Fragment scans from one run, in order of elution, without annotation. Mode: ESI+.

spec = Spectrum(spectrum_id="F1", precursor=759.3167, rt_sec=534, data=[
    (122.0988, 22),
    (216.9254, 20),
    (405.1842, 25),
    (481.7540, 22),
    (535.3275, 47),
    (558.3855, 21),
    (647.4402, 38),
    (648.4437, 21),
    (756.5250, 60),
    (757.5422, 100)
])

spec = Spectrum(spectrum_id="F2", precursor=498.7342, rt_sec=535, data=[
    (107.9636, 83),
    (129.9764, 36),
    (158.9592, 99),
    (184.9756, 43),
    (226.9554, 100),
    (227.0268, 37),
    (257.0185, 38),
    (399.1532, 39),
    (429.3265, 34),
    (496.3356, 54)
])

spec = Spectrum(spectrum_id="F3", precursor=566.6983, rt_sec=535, data=[
    (158.9641, 49),
    (206.1000, 25),
    (211.9382, 30),
    (226.9491, 74),
    (294.9264, 25),
    (298.3509, 27),
    (371.1672, 25),
    (510.8236, 26),
    (563.3690, 100),
    (564.3840, 80)
])

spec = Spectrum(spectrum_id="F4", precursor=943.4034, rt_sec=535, data=[
    (226.9514, 91),
    (244.9525, 37),
    (328.1492, 42),
    (427.2054, 35),
    (502.2323, 33),
    (589.3423, 34),
    (701.4542, 40),
    (719.4719, 60),
    (940.6788, 100),
    (941.6852, 77)
])

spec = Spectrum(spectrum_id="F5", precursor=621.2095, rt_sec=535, data=[
    (161.0190, 50),
    (222.9518, 51),
    (240.9568, 68),
    (265.9632, 61),
    (340.3523, 90),
    (618.4176, 64),
    (619.3925, 76),
    (619.4072, 54),
    (619.4285, 89),
    (619.4402, 100)
])

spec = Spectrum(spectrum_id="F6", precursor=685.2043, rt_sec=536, data=[
    (221.0839, 49),
    (225.0465, 52),
    (277.0999, 55),
    (297.2732, 68),
    (312.2929, 100),
    (392.8687, 54),
    (466.2646, 59),
    (481.2487, 51),
    (517.3502, 67),
    (683.4466, 55)
])

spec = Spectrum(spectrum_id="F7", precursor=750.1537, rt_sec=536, data=[
    (653.3181, 7),
    (693.3432, 21),
    (694.3452, 10),
    (695.3450, 11),
    (696.3510, 7),
    (709.3774, 100),
    (710.3833, 47),
    (711.3769, 62),
    (712.3820, 25),
    (747.5956, 6)
])

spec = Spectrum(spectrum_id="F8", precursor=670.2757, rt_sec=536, data=[
    (129.9851, 22),
    (158.9634, 18),
    (243.9429, 22),
    (283.2625, 17),
    (286.9631, 20),
    (311.2939, 65),
    (428.2477, 21),
    (446.2498, 51),
    (558.3723, 100),
    (559.3698, 23)
])

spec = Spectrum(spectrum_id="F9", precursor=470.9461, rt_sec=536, data=[
    (116.0530, 44),
    (117.0545, 33),
    (129.9889, 17),
    (146.8298, 16),
    (172.1140, 100),
    (173.1195, 26),
    (185.8949, 18),
    (236.9518, 21),
    (300.1282, 22),
    (359.2560, 16)
])

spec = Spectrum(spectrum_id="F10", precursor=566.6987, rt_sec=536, data=[
    (114.0763, 29),
    (121.0480, 26),
    (158.9651, 100),
    (215.1438, 30),
    (226.9527, 59),
    (301.0219, 27),
    (522.6149, 30),
    (525.3803, 28),
    (563.3635, 34),
    (563.3799, 30)
])

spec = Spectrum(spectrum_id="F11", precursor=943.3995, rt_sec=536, data=[
    (158.9637, 50),
    (226.9537, 100),
    (265.9614, 59),
    (329.2374, 38),
    (337.9397, 39),
    (701.4572, 39),
    (768.5643, 56),
    (832.5992, 59),
    (940.6870, 98),
    (941.6961, 56)
])

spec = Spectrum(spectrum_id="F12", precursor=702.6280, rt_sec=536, data=[
    (129.9914, 19),
    (150.8238, 19),
    (158.9635, 32),
    (166.1126, 17),
    (226.9518, 100),
    (280.1397, 16),
    (310.3053, 23),
    (362.9257, 23),
    (432.2979, 18),
    (598.8984, 22)
])

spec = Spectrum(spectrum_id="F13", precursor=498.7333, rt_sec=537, data=[
    (132.0589, 46),
    (147.0855, 30),
    (158.9640, 100),
    (159.0404, 31),
    (162.9471, 38),
    (199.1062, 33),
    (234.9066, 33),
    (296.0322, 31),
    (425.1644, 32),
    (496.3411, 32)
])

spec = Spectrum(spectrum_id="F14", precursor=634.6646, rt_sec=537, data=[
    (95.0915, 27),
    (122.0981, 25),
    (158.9629, 37),
    (226.9522, 100),
    (309.2789, 23),
    (311.2944, 28),
    (354.3475, 23),
    (503.4922, 29),
    (631.4823, 23),
    (632.9225, 25)
])

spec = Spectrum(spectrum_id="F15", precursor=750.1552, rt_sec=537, data=[
    (487.1841, 6),
    (693.3464, 24),
    (694.3509, 8),
    (695.3463, 14),
    (696.3421, 8),
    (709.3781, 100),
    (710.3805, 44),
    (711.3760, 62),
    (712.3820, 21),
    (747.5739, 5)
])

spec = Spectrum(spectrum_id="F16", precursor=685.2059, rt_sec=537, data=[
    (255.2221, 75),
    (270.9809, 74),
    (340.9567, 100),
    (356.0481, 72),
    (443.2946, 68),
    (477.3128, 80),
    (645.4348, 75),
    (649.4051, 68),
    (667.7872, 83),
    (681.4030, 77)
])

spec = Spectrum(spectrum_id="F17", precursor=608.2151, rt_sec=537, data=[
    (191.1444, 35),
    (219.0875, 32),
    (317.0538, 42),
    (335.0635, 100),
    (505.1714, 32),
    (564.2681, 40),
    (565.2668, 58),
    (566.2567, 58),
    (605.4318, 31),
    (606.3181, 36)
])

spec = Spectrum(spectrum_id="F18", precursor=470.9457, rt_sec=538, data=[
    (116.0510, 35),
    (128.1395, 22),
    (143.0413, 15),
    (172.1147, 100),
    (173.1234, 21),
    (173.1417, 15),
    (173.8312, 18),
    (208.9930, 18),
    (383.1335, 13),
    (469.3294, 22)
])

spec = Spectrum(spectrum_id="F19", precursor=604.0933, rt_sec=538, data=[
    (191.1454, 25),
    (315.0564, 37),
    (317.0497, 20),
    (333.0661, 53),
    (334.0645, 21),
    (335.0669, 27),
    (521.2219, 18),
    (563.2684, 100),
    (564.2731, 22),
    (565.2673, 27)
])

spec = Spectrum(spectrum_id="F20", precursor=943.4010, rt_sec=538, data=[
    (226.9483, 100),
    (301.1419, 51),
    (374.1647, 47),
    (520.4272, 43),
    (719.4541, 66),
    (831.5968, 71),
    (833.5708, 51),
    (940.6791, 52),
    (941.6851, 47),
    (941.7365, 60)
])

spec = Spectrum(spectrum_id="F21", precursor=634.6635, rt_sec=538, data=[
    (158.9612, 100),
    (197.9699, 23),
    (205.1268, 23),
    (218.9226, 25),
    (226.9491, 60),
    (227.9574, 29),
    (283.2622, 23),
    (447.1035, 24),
    (615.6357, 25),
    (632.4302, 32)
])

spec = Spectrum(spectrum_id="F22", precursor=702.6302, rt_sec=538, data=[
    (104.9858, 21),
    (122.0992, 34),
    (158.9629, 65),
    (219.1406, 19),
    (226.9493, 100),
    (227.9544, 21),
    (239.1282, 23),
    (282.9542, 19),
    (397.2309, 23),
    (669.4864, 23)
])

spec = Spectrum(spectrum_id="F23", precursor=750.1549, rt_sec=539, data=[
    (631.4296, 6),
    (693.3458, 21),
    (694.3525, 10),
    (695.3456, 15),
    (696.3518, 6),
    (709.3776, 100),
    (710.3820, 47),
    (711.3776, 45),
    (712.3788, 23),
    (713.3849, 6)
])

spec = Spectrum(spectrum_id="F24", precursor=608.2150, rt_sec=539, data=[
    (135.0023, 42),
    (237.1000, 32),
    (299.0282, 32),
    (301.0205, 30),
    (317.0494, 52),
    (319.0282, 48),
    (335.0611, 60),
    (564.2797, 34),
    (565.2663, 100),
    (566.2689, 73)
])

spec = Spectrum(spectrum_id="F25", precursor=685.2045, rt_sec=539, data=[
    (164.9035, 72),
    (226.9522, 68),
    (231.9956, 75),
    (274.1285, 71),
    (297.2805, 83),
    (311.3045, 71),
    (430.1183, 76),
    (439.2389, 81),
    (537.2419, 69),
    (683.4396, 100)
])

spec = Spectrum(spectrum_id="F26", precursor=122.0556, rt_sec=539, data=[
    (103.9482, 12),
    (105.9914, 17),
    (106.0643, 48),
    (107.0717, 100),
    (108.0706, 23)
])

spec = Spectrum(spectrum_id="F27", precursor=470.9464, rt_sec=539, data=[
    (116.0554, 100),
    (117.0563, 28),
    (123.9331, 23),
    (129.9850, 58),
    (172.1138, 61),
    (173.1141, 45),
    (174.1104, 24),
    (268.0270, 23),
    (422.1479, 23),
    (469.3248, 26)
])

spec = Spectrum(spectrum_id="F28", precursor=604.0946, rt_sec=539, data=[
    (299.0222, 25),
    (315.0563, 100),
    (317.0505, 26),
    (333.0663, 42),
    (334.0699, 13),
    (335.0663, 19),
    (563.2626, 82),
    (564.2766, 23),
    (565.2671, 32),
    (566.2729, 17)
])

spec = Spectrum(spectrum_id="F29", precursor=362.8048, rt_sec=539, data=[
    (117.0584, 29),
    (158.9633, 100),
    (189.0033, 32),
    (226.9518, 46),
    (251.1398, 36),
    (260.1323, 35),
    (268.3367, 34),
    (277.1818, 36),
    (307.1395, 36),
    (333.1371, 29)
])

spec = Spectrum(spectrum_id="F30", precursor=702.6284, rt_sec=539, data=[
    (122.0969, 23),
    (158.9625, 69),
    (226.9487, 100),
    (227.9512, 23),
    (294.9315, 14),
    (362.9043, 14),
    (364.8861, 14),
    (372.1684, 14),
    (599.4224, 16),
    (645.3483, 16)
])

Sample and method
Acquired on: maXis
Preparation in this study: Compounds diluted from 10 mM DMSO stock to 10 µM in methanol; Kinetex C18 column, 7 min water-acetonitrile gradient with 0.1% formic acid; maXis qTOF, positive ESI, data-dependent MS/MS.
Material: natural product library compound MLS001140379
Run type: standard
Method: Bruker maXis qTOF, positive ESI, C18 reversed phase LC-MS/MS
Data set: NIH Natural Products Library
Repository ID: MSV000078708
